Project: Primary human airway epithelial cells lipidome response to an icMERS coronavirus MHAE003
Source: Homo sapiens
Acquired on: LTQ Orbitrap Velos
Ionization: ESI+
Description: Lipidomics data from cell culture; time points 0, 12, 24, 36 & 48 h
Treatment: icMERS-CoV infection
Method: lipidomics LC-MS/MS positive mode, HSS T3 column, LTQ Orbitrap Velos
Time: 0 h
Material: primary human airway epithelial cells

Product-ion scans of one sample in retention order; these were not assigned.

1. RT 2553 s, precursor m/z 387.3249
{173.1961, 10}
{201.1541, 100}
{201.8893, 4}
{217.2717, 4}
{219.2141, 14}
{243.2301, 5}
{331.3580, 3}
{368.6566, 3}
{369.4402, 6}

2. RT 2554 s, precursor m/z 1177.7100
{724.5594, 2}
{884.6071, 15}
{885.6095, 43}
{886.6122, 100}
{1133.7191, 8}
{1159.6991, 3}
{1177.7057, 8}

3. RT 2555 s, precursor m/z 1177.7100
{884.9375, 18}
{885.9525, 47}
{886.8824, 100}
{887.6410, 4}
{1134.1405, 3}
{1160.0223, 6}

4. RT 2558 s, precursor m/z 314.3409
{56.0554, 28}
{63.9416, 14}
{101.1164, 15}
{114.1125, 37}
{126.9974, 55}
{142.1810, 64}
{152.1000, 17}
{164.8727, 9}
{206.0354, 13}
{215.9571, 46}
{222.2318, 13}
{241.0240, 14}
{251.2900, 23}
{272.1884, 16}
{277.2960, 100}
{279.2084, 18}
{309.2954, 11}

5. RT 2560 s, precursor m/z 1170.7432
{246.3082, 19}
{373.6698, 23}
{375.4523, 20}
{470.5644, 30}
{525.6282, 20}
{535.0198, 25}
{556.7871, 23}
{611.2750, 33}
{651.3912, 18}
{709.0864, 26}
{732.9918, 16}
{757.8129, 17}
{821.8412, 18}
{837.0010, 74}
{849.0437, 28}
{856.1587, 22}
{858.8322, 60}
{864.0247, 53}
{876.3062, 34}
{878.8097, 17}
{904.9944, 24}
{984.1727, 24}
{1031.4331, 51}
{1044.5748, 29}
{1065.5212, 20}
{1081.1299, 100}
{1082.4163, 31}
{1084.0073, 30}
{1111.1348, 31}
{1125.6610, 21}
{1139.0857, 59}
{1144.8105, 28}
{1150.9001, 40}
{1152.6958, 51}
{1153.3779, 52}
{1154.2395, 37}

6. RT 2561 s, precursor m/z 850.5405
{283.2281, 8}
{383.3915, 6}
{397.3522, 8}
{453.3424, 7}
{517.3013, 6}
{534.5944, 7}
{547.7646, 8}
{566.0817, 8}
{567.5396, 11}
{590.7332, 6}
{618.8082, 13}
{631.6324, 9}
{648.5192, 8}
{665.7387, 13}
{667.6887, 6}
{688.9280, 6}
{691.8307, 6}
{692.7964, 8}
{694.6005, 10}
{709.7101, 18}
{722.8378, 7}
{738.6616, 7}
{752.8597, 8}
{763.7294, 48}
{765.6897, 100}
{768.8839, 7}
{774.7607, 7}
{786.8210, 9}
{790.8107, 26}
{791.7466, 47}
{792.8246, 10}
{805.7568, 6}
{814.8070, 17}
{818.8951, 7}
{832.7983, 62}
{833.8131, 10}

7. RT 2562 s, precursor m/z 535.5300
{281.2115, 29}
{282.0805, 2}
{297.3314, 2}
{299.3300, 12}
{313.3677, 11}
{423.5169, 3}
{461.6614, 2}
{476.7034, 2}
{479.4766, 44}
{488.7594, 3}
{489.7041, 5}
{499.7040, 5}
{503.2747, 40}
{517.6965, 36}
{518.7147, 11}
{519.3418, 100}
{527.2158, 5}

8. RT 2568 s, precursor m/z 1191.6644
{542.4987, 23}
{662.6476, 2}
{780.7194, 8}
{882.8115, 5}
{900.8514, 100}
{901.8660, 2}
{1173.9827, 13}

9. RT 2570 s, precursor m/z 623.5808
{286.3236, 100}
{287.1531, 2}
{547.6843, 40}
{565.7094, 3}
{567.5297, 15}
{578.8008, 3}
{605.7855, 11}
{606.7284, 3}

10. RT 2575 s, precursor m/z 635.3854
{401.3433, 3}
{457.4183, 32}
{513.5167, 10}
{523.4282, 5}
{579.5219, 100}
{580.2709, 6}

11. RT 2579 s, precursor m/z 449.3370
{109.1244, 4}
{137.9144, 2}
{139.1426, 3}
{151.1093, 4}
{191.2364, 3}
{249.2672, 2}
{291.3546, 4}
{295.3157, 3}
{307.3539, 3}
{351.3715, 5}
{353.4020, 4}
{361.4047, 2}
{389.4547, 10}
{393.4857, 13}
{403.4830, 6}
{404.4055, 4}
{417.4972, 7}
{431.5005, 100}
{432.4417, 11}
{433.2297, 4}

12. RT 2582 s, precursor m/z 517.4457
{405.4721, 100}
{406.1882, 11}
{502.6524, 15}

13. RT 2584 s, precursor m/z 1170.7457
{235.1533, 20}
{330.3074, 29}
{366.8992, 31}
{416.4397, 44}
{418.7638, 51}
{423.4686, 57}
{424.8620, 37}
{547.3826, 23}
{611.5786, 39}
{667.2639, 24}
{705.8302, 22}
{719.9840, 29}
{724.9415, 22}
{753.1930, 24}
{824.6763, 38}
{828.5215, 29}
{850.5938, 25}
{860.9696, 33}
{866.8260, 63}
{969.9502, 20}
{974.1832, 22}
{1029.3516, 28}
{1070.8907, 22}
{1083.9109, 27}
{1085.8224, 45}
{1087.0945, 21}
{1090.8000, 31}
{1095.6957, 40}
{1116.7805, 88}
{1129.0963, 28}
{1136.8434, 40}
{1148.1278, 36}
{1154.9965, 100}
{1156.1876, 34}
{1157.2151, 43}
{1163.8646, 61}

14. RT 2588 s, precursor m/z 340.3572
{109.0793, 4}
{111.1018, 4}
{138.8782, 8}
{140.1601, 5}
{148.9867, 5}
{150.1211, 6}
{203.2196, 3}
{232.1692, 3}
{254.3065, 4}
{279.9796, 15}
{287.9501, 4}
{298.3083, 15}
{300.0074, 5}
{306.7233, 3}
{322.3971, 100}
{331.7150, 8}

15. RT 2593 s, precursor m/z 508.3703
{283.1087, 3}
{315.1267, 65}
{423.9020, 4}
{449.7419, 2}
{460.6910, 5}
{472.7629, 14}
{489.8394, 10}
{490.7023, 100}

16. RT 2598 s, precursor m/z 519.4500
{251.3100, 3}
{252.3104, 3}
{405.4993, 29}
{406.4791, 100}
{407.4657, 37}
{447.5483, 5}
{502.7491, 2}
{504.5920, 13}

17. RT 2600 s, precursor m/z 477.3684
{123.1666, 5}
{140.1767, 11}
{151.1863, 7}
{191.1873, 7}
{211.2433, 4}
{331.3152, 5}
{335.4139, 7}
{337.6804, 4}
{346.2854, 7}
{350.8864, 6}
{351.6523, 6}
{357.3342, 4}
{363.3604, 8}
{365.3930, 8}
{377.3982, 8}
{379.4379, 7}
{383.3469, 7}
{389.4415, 9}
{401.7101, 6}
{403.4736, 11}
{405.1302, 5}
{417.4711, 24}
{432.0098, 7}
{432.7090, 9}
{433.6521, 6}
{445.6861, 12}
{449.5129, 5}
{458.6596, 25}
{460.4206, 100}
{461.4735, 6}

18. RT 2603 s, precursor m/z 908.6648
{299.3512, 8}
{377.4397, 2}
{387.4681, 9}
{425.5146, 4}
{429.3120, 3}
{443.3312, 4}
{471.7136, 2}
{487.5119, 18}
{497.6595, 4}
{515.5867, 17}
{531.5801, 14}
{559.6198, 11}
{573.7622, 8}
{575.5448, 3}
{603.6423, 3}
{637.6006, 4}
{647.5237, 2}
{665.6237, 4}
{681.8120, 4}
{709.9449, 3}
{789.7538, 3}
{823.6923, 6}
{849.8013, 3}
{889.9677, 3}
{891.1758, 31}
{891.9269, 100}
{892.9686, 2}

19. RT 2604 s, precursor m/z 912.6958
{227.2732, 69}
{255.3176, 100}
{271.3155, 2}
{299.2906, 3}
{359.3495, 3}
{387.4000, 3}
{792.7805, 2}
{827.6787, 6}
{896.0046, 6}

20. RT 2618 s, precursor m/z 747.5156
{184.0730, 100}
{185.0769, 13}
{309.2767, 2}
{339.2896, 2}
{463.2218, 5}
{564.4678, 5}

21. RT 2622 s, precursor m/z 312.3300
{81.8813, 28}
{94.0551, 25}
{111.0039, 57}
{135.1753, 85}
{182.1006, 28}
{220.2806, 100}
{239.1545, 30}
{276.2892, 57}
{293.7466, 41}
{295.3222, 61}

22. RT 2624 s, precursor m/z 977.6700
{555.6121, 17}
{581.1279, 12}
{593.6072, 15}
{595.4474, 14}
{621.5245, 25}
{649.5435, 40}
{665.0468, 14}
{698.9009, 12}
{699.7137, 17}
{790.9791, 16}
{807.3962, 23}
{815.7811, 97}
{816.7275, 29}
{821.8787, 12}
{822.9701, 14}
{830.8994, 19}
{838.0879, 19}
{861.7112, 20}
{865.0992, 53}
{865.9342, 21}
{876.7867, 34}
{881.8168, 12}
{892.6483, 100}
{893.2693, 18}
{902.2278, 14}
{903.7026, 12}
{910.3893, 28}
{917.8329, 25}
{920.1057, 19}
{928.3148, 21}
{941.8763, 33}
{942.7506, 13}
{945.8978, 12}
{946.8467, 17}
{959.6743, 44}
{960.8510, 38}

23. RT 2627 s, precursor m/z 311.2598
{83.1181, 15}
{85.1087, 4}
{109.1113, 19}
{125.0869, 6}
{137.1627, 21}
{141.1153, 4}
{149.1791, 25}
{163.2128, 17}
{198.2454, 3}
{219.2393, 51}
{219.8487, 6}
{221.2204, 3}
{233.2891, 3}
{237.2714, 100}
{238.1445, 5}
{239.2912, 3}
{240.2486, 2}
{252.3001, 2}
{294.2800, 9}

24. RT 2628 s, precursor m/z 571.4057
{371.4247, 26}
{372.3620, 11}
{393.7057, 4}
{398.7025, 4}
{407.3412, 3}
{441.5306, 4}
{451.4965, 4}
{454.9771, 5}
{456.0791, 3}
{465.4383, 4}
{467.9549, 3}
{482.8252, 6}
{486.3881, 3}
{489.5621, 6}
{496.1297, 15}
{497.4550, 3}
{509.5287, 3}
{511.0981, 13}
{513.3187, 14}
{514.3824, 6}
{515.6855, 12}
{522.7015, 3}
{525.5106, 3}
{526.6231, 9}
{527.6002, 22}
{528.6235, 20}
{529.6710, 5}
{535.7020, 6}
{536.5940, 4}
{539.4100, 4}
{543.8724, 3}
{552.6285, 52}
{553.5999, 100}
{554.5386, 41}
{562.0126, 4}
{563.2285, 14}

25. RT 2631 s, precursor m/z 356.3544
{129.0290, 3}
{176.1797, 19}
{177.2196, 6}
{205.2639, 3}
{216.0041, 3}
{239.2632, 6}
{254.1637, 11}
{257.2028, 4}
{259.3018, 3}
{261.1707, 4}
{269.2784, 5}
{279.7638, 4}
{287.2576, 4}
{305.3301, 3}
{309.7367, 10}
{313.2290, 7}
{314.3528, 14}
{327.3945, 7}
{339.3859, 100}
{340.2999, 4}

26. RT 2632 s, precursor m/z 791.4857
{184.0850, 3}
{435.3858, 84}
{436.3931, 11}
{453.4886, 13}
{454.4845, 3}
{463.4229, 100}
{464.4213, 17}
{481.4848, 12}
{605.8131, 8}
{606.8192, 63}
{731.8949, 3}
{773.8281, 14}
{774.8602, 4}

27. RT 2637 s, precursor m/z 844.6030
{184.2164, 6}
{255.2753, 3}
{283.0915, 16}
{284.1933, 6}
{479.4030, 2}
{481.4538, 4}
{482.4076, 3}
{484.4679, 5}
{487.3798, 2}
{488.5400, 2}
{516.4187, 2}
{562.6210, 4}
{584.6958, 16}
{602.6369, 3}
{658.9990, 4}
{659.8229, 100}
{682.7649, 2}
{690.6951, 5}
{698.7332, 6}
{724.8691, 10}
{725.8605, 3}
{730.7679, 13}
{753.8392, 3}
{759.7992, 3}
{781.7859, 3}
{785.8669, 2}
{795.8356, 2}
{800.7505, 6}
{808.8313, 9}
{810.8883, 24}
{825.8424, 3}
{826.8193, 73}

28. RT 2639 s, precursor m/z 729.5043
{95.0851, 3}
{97.1011, 2}
{121.1007, 2}
{146.9816, 5}
{155.0101, 12}
{184.0731, 100}
{185.0771, 14}
{186.0780, 4}
{241.2147, 9}
{242.2197, 3}
{311.2584, 11}
{339.2896, 14}
{340.2941, 3}
{545.4575, 2}
{546.4644, 3}

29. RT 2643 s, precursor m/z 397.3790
{127.1581, 23}
{145.0194, 9}
{253.2883, 12}
{257.3072, 35}
{300.2501, 12}
{312.3481, 12}
{321.3132, 15}
{337.3500, 82}
{352.3982, 24}
{354.7125, 20}
{378.7807, 63}
{380.4540, 100}
{388.9900, 10}

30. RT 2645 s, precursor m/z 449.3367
{95.0199, 22}
{122.9725, 33}
{151.1850, 37}
{221.2640, 20}
{239.2675, 24}
{269.2851, 13}
{291.3393, 13}
{333.3253, 34}
{339.7046, 12}
{347.4131, 17}
{351.3629, 12}
{361.6547, 12}
{363.6584, 18}
{369.8813, 12}
{388.9165, 16}
{392.4591, 16}
{393.4413, 100}
{403.6809, 24}
{407.4567, 32}
{413.6552, 39}
{417.6530, 54}
{430.8752, 80}
{432.4805, 79}
{433.3050, 32}

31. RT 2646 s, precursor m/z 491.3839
{109.1400, 22}
{123.0854, 37}
{151.1550, 17}
{167.1750, 10}
{181.0941, 14}
{222.1469, 15}
{269.3117, 11}
{295.3440, 12}
{309.3323, 12}
{341.4026, 14}
{347.3444, 17}
{379.4134, 15}
{391.7757, 19}
{395.2050, 12}
{401.7652, 11}
{403.4122, 28}
{415.5019, 12}
{417.4857, 29}
{430.6801, 12}
{432.4874, 22}
{433.5292, 76}
{434.7307, 17}
{435.4174, 20}
{444.5203, 14}
{447.5471, 19}
{449.6730, 16}
{456.6869, 15}
{459.5135, 12}
{461.6642, 22}
{472.7495, 100}
{474.5274, 55}
{482.9702, 33}

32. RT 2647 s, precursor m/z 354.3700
{97.1343, 3}
{103.1173, 100}
{175.2044, 55}
{175.9594, 2}
{267.1652, 2}
{284.3556, 2}
{297.1642, 4}
{337.4027, 26}

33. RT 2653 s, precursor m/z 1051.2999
{437.2280, 28}
{448.1049, 61}
{543.8220, 23}
{598.6443, 32}
{671.7725, 18}
{722.4230, 32}
{745.8225, 26}
{746.5197, 23}
{769.6868, 20}
{787.6339, 17}
{809.2659, 31}
{825.9391, 32}
{826.7767, 21}
{842.0807, 32}
{857.8756, 26}
{868.0909, 20}
{888.9432, 42}
{896.8978, 25}
{899.2482, 30}
{904.8832, 26}
{911.8351, 20}
{914.9537, 19}
{921.8337, 63}
{922.6710, 30}
{939.7408, 45}
{940.7245, 28}
{947.8773, 24}
{948.7448, 17}
{966.7877, 87}
{991.7874, 24}
{1015.1588, 38}
{1016.9739, 18}
{1018.9893, 21}
{1033.8824, 100}
{1035.0085, 33}
{1042.9598, 43}

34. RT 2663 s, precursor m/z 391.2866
{149.1225, 100}
{167.1313, 20}
{251.2293, 3}
{261.1252, 22}
{279.2792, 80}
{279.9682, 7}

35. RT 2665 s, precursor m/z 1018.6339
{856.9001, 100}
{857.8688, 19}

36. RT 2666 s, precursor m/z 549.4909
{121.1444, 4}
{137.1376, 3}
{163.2014, 2}
{211.2673, 28}
{266.2046, 3}
{321.3687, 22}
{489.6996, 4}
{493.4251, 100}
{494.1461, 3}
{513.7214, 2}
{530.7349, 7}
{531.6495, 23}
{532.6385, 4}
{541.1234, 3}

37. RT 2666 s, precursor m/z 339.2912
{93.1255, 4}
{95.1292, 15}
{111.1351, 8}
{121.1034, 13}
{123.0982, 6}
{125.0930, 6}
{135.1454, 18}
{139.1667, 6}
{151.1900, 8}
{157.1914, 2}
{163.1725, 12}
{165.1924, 5}
{167.1233, 5}
{209.2188, 4}
{213.1642, 3}
{227.2048, 4}
{241.1966, 3}
{251.2980, 2}
{265.2926, 69}
{279.3309, 5}
{283.2444, 7}
{321.3648, 100}

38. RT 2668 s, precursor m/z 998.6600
{361.4462, 4}
{492.6823, 7}
{493.6954, 22}
{494.8815, 10}
{505.3581, 4}
{512.6979, 11}
{604.8834, 4}
{618.4479, 8}
{640.4203, 4}
{645.4465, 7}
{674.8580, 7}
{716.6217, 4}
{720.3608, 5}
{758.7166, 4}
{762.8075, 4}
{818.9838, 11}
{834.6746, 6}
{836.0507, 7}
{836.8907, 12}
{853.7783, 5}
{876.5095, 4}
{878.7084, 29}
{879.7504, 7}
{897.6947, 5}
{910.9769, 8}
{911.8624, 4}
{913.7957, 4}
{922.8925, 6}
{937.0970, 4}
{941.4191, 11}
{956.8816, 7}
{971.0472, 5}
{975.4393, 7}
{980.8710, 100}
{981.9058, 12}
{982.8109, 5}

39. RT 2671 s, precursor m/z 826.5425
{184.1450, 83}
{185.0175, 2}
{464.0287, 4}
{498.6525, 2}
{522.6071, 3}
{566.7858, 3}
{619.9355, 3}
{641.8060, 13}
{643.6973, 4}
{654.6145, 3}
{667.6099, 4}
{669.0750, 2}
{685.9613, 2}
{696.4825, 2}
{700.8606, 2}
{725.9232, 2}
{728.9080, 5}
{733.4747, 2}
{739.7018, 17}
{741.8947, 6}
{749.5427, 3}
{750.7531, 4}
{763.9331, 2}
{764.7885, 2}
{766.4463, 2}
{767.7694, 10}
{768.7599, 14}
{782.9084, 3}
{785.7646, 3}
{793.0378, 11}
{795.0514, 5}
{808.7898, 100}
{809.7968, 4}

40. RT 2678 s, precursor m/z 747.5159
{184.1017, 100}
{185.1335, 22}
{307.3563, 8}
{365.4128, 9}
{375.4160, 7}
{387.3996, 10}
{390.4147, 20}
{449.5109, 7}
{463.3372, 6}
{483.7500, 8}
{553.8880, 8}
{561.4676, 8}
{562.8508, 57}
{564.7476, 16}
{575.6979, 7}
{606.8539, 33}
{611.8317, 14}
{615.6573, 14}
{623.7051, 15}
{634.8209, 9}
{645.8510, 6}
{649.7625, 26}
{657.8472, 8}
{671.8972, 12}
{687.8041, 21}
{688.7642, 75}
{689.7628, 22}
{702.9608, 10}
{704.4290, 7}
{711.6970, 40}
{712.7395, 8}
{718.1475, 9}
{729.2189, 10}
{729.8287, 83}
{730.7574, 37}
{738.7643, 11}
